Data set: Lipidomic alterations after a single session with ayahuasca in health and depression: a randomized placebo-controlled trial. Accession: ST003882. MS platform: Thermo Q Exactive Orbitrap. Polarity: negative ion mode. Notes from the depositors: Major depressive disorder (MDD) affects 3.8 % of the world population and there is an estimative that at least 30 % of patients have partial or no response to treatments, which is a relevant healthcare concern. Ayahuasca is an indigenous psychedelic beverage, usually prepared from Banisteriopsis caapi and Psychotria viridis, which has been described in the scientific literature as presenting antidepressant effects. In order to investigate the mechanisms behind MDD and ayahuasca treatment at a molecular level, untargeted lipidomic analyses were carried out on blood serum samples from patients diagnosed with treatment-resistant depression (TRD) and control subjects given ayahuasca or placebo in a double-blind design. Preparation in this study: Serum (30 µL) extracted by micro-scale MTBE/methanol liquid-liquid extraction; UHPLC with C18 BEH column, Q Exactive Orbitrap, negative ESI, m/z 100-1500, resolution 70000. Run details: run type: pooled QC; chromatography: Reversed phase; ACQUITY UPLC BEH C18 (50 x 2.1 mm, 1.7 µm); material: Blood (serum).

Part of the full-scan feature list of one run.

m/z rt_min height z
363.2024 9.68 1.2e5 -
231.0873 9.69 1.1e5 -
153.0919 9.69 8.6e4 -
387.3297 9.70 9.7e4 -
189.0074 9.70 7.8e4 -
239.0920 9.70 7.7e4 -
126.9050 9.71 1.4e5 -
465.2636 9.71 1.2e5 -
155.1076 9.71 1.0e5 -
767.2860 9.71 8.2e4 -
235.9536 9.73 2.8e5 -
448.9969 9.73 1.6e5 -
743.2940 9.73 1.0e5 -
330.9561 9.73 1.0e5 -
461.2400 9.73 9.8e4 -
361.2233 9.73 9.8e4 -
512.3279 9.74 1.3e5 -
545.0149 9.74 1.1e5 -
182.9886 9.74 1.1e5 -
178.0953 9.74 8.8e4 -
457.9985 9.75 1.9e5 -
333.1556 9.75 1.2e5 -
343.1760 9.75 1.2e5 -
168.0302 9.75 1.2e5 -
621.0013 9.75 1.1e5 -
137.0607 9.75 9.8e4 -
217.0139 9.76 3.5e5 -
389.1819 9.76 1.6e5 -
159.1026 9.76 1.3e5 -
361.0120 9.76 1.3e5 -
364.8890 9.77 1.8e5 -
123.9020 9.77 1.4e5 -
344.9989 9.77 1.0e5 -
449.0981 9.79 1.5e5 -
475.2544 9.79 1.2e5 -
141.0920 9.79 1.1e5 -
118.0411 9.79 9.8e4 -
417.2499 9.79 8.7e4 -
369.3009 9.80 1.3e5 -
407.2823 9.80 1.3e5 -
469.3124 9.80 1.3e5 -
433.2082 9.80 1.2e5 -
122.0328 9.80 1.2e5 -
291.0076 9.80 1.2e5 -
245.1029 9.80 8.6e4 -
127.0764 9.80 7.9e4 -
503.2866 9.81 1.2e5 -
489.2688 9.81 9.2e4 -
331.1761 9.82 1.4e5 -
285.1346 9.82 1.3e5 -
345.2283 9.82 1.3e5 -
156.9809 9.82 1.2e5 -
314.9155 9.82 1.1e5 -
465.0409 9.82 1.0e5 -
289.1290 9.82 8.7e4 -
287.9115 9.84 1.6e5 -
255.1238 9.84 1.4e5 -
227.0925 9.85 1.2e5 -
767.2870 9.85 1.0e5 -
189.9795 9.86 1.9e5 -
215.1289 9.86 1.6e5 -
259.1188 9.86 1.4e5 -
227.1290 9.86 1.2e5 -
387.3299 9.86 1.2e5 -
371.2078 9.86 1.2e5 -
551.3627 9.86 1.1e5 -
183.0046 9.86 1.1e5 -
355.9778 9.86 1.1e5 -
219.9990 9.86 1.0e5 -
353.3425 9.87 2.7e5 -
300.2626 9.87 1.6e5 -
125.0971 9.87 1.4e5 -
693.2469 9.87 1.4e5 -
201.0305 9.87 1.2e5 -
269.0132 9.87 1.1e5 -
199.0528 9.87 8.1e4 -
357.1918 9.88 1.8e5 -
490.8733 9.88 1.4e5 -
453.3952 9.88 1.3e5 -
276.9430 9.88 1.2e5 -
116.0798 9.88 9.6e4 -
347.1710 9.88 9.0e4 -
375.2025 9.89 1.7e5 -
659.5495 9.89 1.6e5 -
593.3168 9.89 1.4e5 -
204.0263 9.89 1.4e5 -
178.0955 9.89 1.3e5 -
155.1077 9.89 1.1e5 -
253.1443 9.91 1.1e5 -
264.9462 9.91 8.6e4 -
375.1661 9.92 1.4e5 -
445.2579 9.92 1.3e5 -
245.9969 9.92 1.2e5 -
562.2892 9.92 1.2e5 -
213.1134 9.92 1.1e5 -
363.0425 9.92 1.1e5 -
217.0894 9.93 1.7e5 -
379.2519 9.93 1.7e5 -
315.9277 9.93 1.6e5 -
278.0007 9.93 1.5e5 -
